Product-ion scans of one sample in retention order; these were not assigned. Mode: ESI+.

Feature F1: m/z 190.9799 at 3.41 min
s > 40 %:
121.9659
m 10–40 %:
105.9631,123.9639,119.0896,164.9875,141.9846,118.9634,79.0241,131.9605,116.9621,166.9521,186.9309,90.9470,76.9533,108.9543,150.9829,150.9463
w ≤ 10 %:
122.9659

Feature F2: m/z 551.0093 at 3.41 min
s > 40 %:
133.9696,115.9624,245.9403,95.0107,321.9290,247.9308,92.9456,246.9216
m 10–40 %:
265.9426,117.9646,453.9500,433.9487,299.9279,86.0954,135.9710,91.0532,229.9220,186.0652

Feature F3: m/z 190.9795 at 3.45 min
s > 40 %:
105.9630
m 10–40 %:
123.9623,121.9650,164.0499,182.0525,137.0615,149.9542,150.9559,163.0393,118.9677,120.9572,90.9482,149.9867,131.9652,167.9580
w ≤ 10 %:
108.9133,144.9780

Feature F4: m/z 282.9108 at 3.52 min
s > 40 %:
226.8928,208.8839,90.9464,224.8997
m 10–40 %:
113.9679,209.8872,110.9564,249.9103,79.0543,108.9590,259.8970,167.0986,244.9057,190.8709,254.8875,261.1401,74.9371,227.9004

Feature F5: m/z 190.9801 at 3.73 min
s > 40 %:
121.9679
m 10–40 %:
123.9651,105.9612,144.9839,88.0385,133.0805
w ≤ 10 %:
131.9642,162.9605,133.0618,187.0754,81.0313,180.9752,152.1760,153.9820,149.9500,117.9575

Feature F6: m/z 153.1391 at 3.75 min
s > 40 %:
153.1368
m 10–40 %:
84.9263,92.9033
w ≤ 10 %:
108.9587,119.9590,128.9528,133.9781,96.0780,93.8989,101.9489,102.9414,125.1070,120.9082,129.9489

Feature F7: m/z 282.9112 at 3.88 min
s > 40 %:
208.8847,226.8936,90.9467
m 10–40 %:
236.8781,259.8968,231.8976,227.8960,131.9689,281.2975,100.9431,200.8719,108.9559,88.9517,190.8749,74.9345,129.0000,90.9660,235.8764

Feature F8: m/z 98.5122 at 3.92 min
s > 40 %:
96.0091,87.0039
m 10–40 %:
77.9992,95.0127,89.9503,84.0020

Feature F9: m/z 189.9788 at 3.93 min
s > 40 %:
121.9660
m 10–40 %:
105.9602,90.9545,149.0101,95.0501,106.9594,145.0159
w ≤ 10 %:
131.9646,144.9493,122.1194,121.8623,77.9309

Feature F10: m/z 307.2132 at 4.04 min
s > 40 %:
171.0145,155.0190,137.0052,153.0033
m 10–40 %:
156.0246,156.9998,174.0761,172.0127,157.0588,173.0247,113.0595,121.0928,93.0352,119.0037,239.1090,300.9095,121.0190,105.0726

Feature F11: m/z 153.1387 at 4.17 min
s > 40 %:
153.1407
m 10–40 %:
98.0871,125.1085
w ≤ 10 %:
111.9708,102.9715,95.9938,114.9648,124.0086

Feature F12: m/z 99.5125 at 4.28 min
s > 40 %:
96.0092,97.0087,87.0045
m 10–40 %:
94.9406,90.9476,89.0006,92.9469,89.9489,84.9451

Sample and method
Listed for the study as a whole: Mus musculus, Trypanosoma cruzi
Mass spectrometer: maXis
Title: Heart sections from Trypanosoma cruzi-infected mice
